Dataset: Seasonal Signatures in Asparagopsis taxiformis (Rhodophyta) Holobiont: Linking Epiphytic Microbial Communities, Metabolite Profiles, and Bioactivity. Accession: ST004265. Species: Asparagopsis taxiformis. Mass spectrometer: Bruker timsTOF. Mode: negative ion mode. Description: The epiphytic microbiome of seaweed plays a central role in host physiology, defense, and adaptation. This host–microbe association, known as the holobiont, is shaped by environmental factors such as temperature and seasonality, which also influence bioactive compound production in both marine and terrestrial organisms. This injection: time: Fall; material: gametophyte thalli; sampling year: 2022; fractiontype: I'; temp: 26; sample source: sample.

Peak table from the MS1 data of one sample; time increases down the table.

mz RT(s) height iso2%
168.034 26 6.5e3 -
253.093 27 7.4e5 2
141.017 27 2.6e5 -
218.789 27 9.0e4 80
176.981 27 8.9e4 46
264.737 27 6.7e4 -
284.733 27 6.4e4 -
152.937 27 6.3e4 72
286.731 27 6.3e4 -
116.973 27 6.3e4 -
262.739 27 6.2e4 -
313.115 27 5.0e4 -
283.029 27 4.8e4 13
318.993 27 4.5e4 63
223.020 27 4.0e4 -
160.843 27 3.8e4 -
216.791 27 3.7e4 -
201.858 27 3.6e4 -
388.639 27 3.2e4 -
245.808 27 3.2e4 -
176.837 27 3.1e4 -
294.949 27 3.0e4 94
177.870 27 2.8e4 -
266.735 27 2.7e4 -
199.861 27 2.5e4 -
386.641 27 2.4e4 -
390.637 27 2.3e4 -
282.735 27 2.2e4 -
179.956 27 2.1e4 -
118.970 27 2.1e4 -
288.729 27 2.0e4 -
260.741 27 2.0e4 -
222.784 27 1.9e4 -
247.806 27 1.9e4 -
162.841 27 1.9e4 -
130.890 27 1.9e4 -
198.975 27 1.6e4 -
158.845 27 1.6e4 -
258.984 27 1.6e4 -
276.820 27 1.6e4 -
274.822 27 1.5e4 -
226.900 27 1.5e4 -
228.897 27 1.3e4 -
156.931 27 1.2e4 -
322.695 27 1.0e4 -
298.943 27 1.0e4 -
365.032 27 9.0e3 -
276.748 27 8.5e3 -
175.841 27 7.7e3 -
278.745 27 7.6e3 -
260.982 27 7.1e3 -
252.739 27 6.7e3 -
250.740 27 6.5e3 -
178.834 27 6.3e3 -
113.023 27 5.0e3 -
161.046 27 4.8e3 -
162.966 27 4.7e3 -
180.976 27 4.4e3 -
179.056 27 4.4e3 -
304.978 27 4.3e3 -
126.905 29 8.9e5 -
182.825 29 5.8e5 -
180.827 29 3.0e5 -
184.823 29 2.9e5 -
124.992 29 2.2e5 6
138.875 29 1.7e5 -
333.020 29 1.5e5 99
289.070 29 1.4e5 33
136.878 29 1.3e5 -
228.813 29 1.2e5 -
230.811 29 1.1e5 -
198.884 29 9.1e4 34
436.925 29 8.3e4 -
162.920 29 6.8e4 -
160.922 29 6.5e4 -
340.896 29 6.5e4 44
242.834 29 6.5e4 56
392.975 29 6.3e4 -
196.886 29 6.2e4 -
384.845 29 5.6e4 73
390.978 29 4.9e4 -
110.976 29 4.7e4 -
434.927 29 4.4e4 -
438.923 29 4.1e4 -
338.898 29 4.1e4 -
140.873 29 4.1e4 -
240.784 29 3.8e4 -
276.799 29 3.4e4 -
240.836 29 3.1e4 -
242.781 29 2.8e4 -
382.847 29 2.4e4 -
128.893 29 2.1e4 -
196.834 29 1.8e4 -
494.874 29 1.7e4 -
347.029 29 1.7e4 -
394.973 29 1.7e4 -
360.801 29 1.7e4 -
238.786 29 1.7e4 -
362.799 29 1.5e4 -
381.006 29 1.5e4 -
165.895 29 1.4e4 -
163.897 29 1.4e4 -
349.026 29 1.3e4 -
199.993 29 1.3e4 -
691.025 29 1.3e4 -
496.872 29 1.2e4 -
201.991 29 1.2e4 -
194.836 29 1.1e4 -
317.055 29 1.1e4 -
152.039 29 9.9e3 -
244.923 29 9.9e3 -
103.004 29 9.8e3 -
304.932 29 9.7e3 -
499.089 29 9.4e3 -
388.842 29 9.1e3 -
218.881 29 8.7e3 -
406.749 29 7.6e3 -
786.918 29 7.3e3 -
302.934 29 7.2e3 -
106.981 29 7.1e3 -
412.947 29 7.0e3 -
596.782 29 6.8e3 -
492.876 29 6.6e3 -
370.830 29 5.0e3 -
206.913 29 4.8e3 -
507.044 29 4.6e3 -
520.994 29 4.5e3 -
190.817 29 4.2e3 -
581.087 29 4.0e3 -
496.948 29 4.0e3 -
277.006 29 3.9e3 -
372.828 29 3.9e3 -
395.040 29 3.4e3 -
172.843 31 5.9e5 -
174.841 31 3.0e5 -
170.845 31 2.9e5 -
218.831 31 2.9e5 -
220.829 31 2.4e5 -
216.833 31 1.0e5 -
266.818 31 6.6e4 -
214.835 31 5.2e4 -
264.820 31 4.8e4 -
262.822 31 4.7e4 -
220.931 31 4.0e4 109
364.941 31 2.9e4 -
356.987 31 2.4e4 -
362.943 31 2.3e4 -
417.087 31 2.2e4 -
354.989 31 2.1e4 -
311.040 31 1.9e4 48
214.862 31 1.3e4 -
310.808 31 1.2e4 -
258.811 31 1.1e4 -
499.000 31 9.3e3 -
121.030 31 9.0e3 -
436.992 31 8.5e3 -
414.946 31 8.4e3 -
438.990 31 8.3e3 -
417.009 31 7.9e3 -
415.011 31 7.5e3 -
134.047 31 7.5e3 -
518.908 31 7.3e3 -
507.194 31 7.1e3 -
474.957 31 6.8e3 -
234.767 31 6.8e3 -
559.098 31 6.3e3 -
260.810 31 6.2e3 -
497.002 31 6.1e3 -
208.912 31 5.8e3 -
224.926 31 5.8e3 -
453.052 31 5.7e3 -
236.764 31 4.8e3 -
581.001 31 4.4e3 -
344.832 31 4.1e3 -
299.099 31 4.0e3 -
419.086 31 3.9e3 -
518.998 31 3.8e3 -
318.912 31 3.6e3 -
274.962 31 3.6e3 -
446.944 31 3.6e3 -
335.084 33 5.6e4 21
192.959 33 2.9e4 -
236.908 33 2.6e4 -
238.906 33 2.4e4 -
334.971 33 1.4e4 -
477.096 33 1.2e4 47
298.687 33 1.2e4 -
380.918 33 1.2e4 -
212.864 33 1.1e4 -
378.920 33 1.1e4 -
299.007 33 1.1e4 -
298.885 33 1.0e4 -
194.956 33 8.8e3 -
300.684 33 7.4e3 -
356.874 33 7.1e3 -
170.979 33 6.8e3 -
256.814 33 6.6e3 -
336.968 33 6.4e3 -
342.835 33 5.6e3 -
206.982 33 5.5e3 -
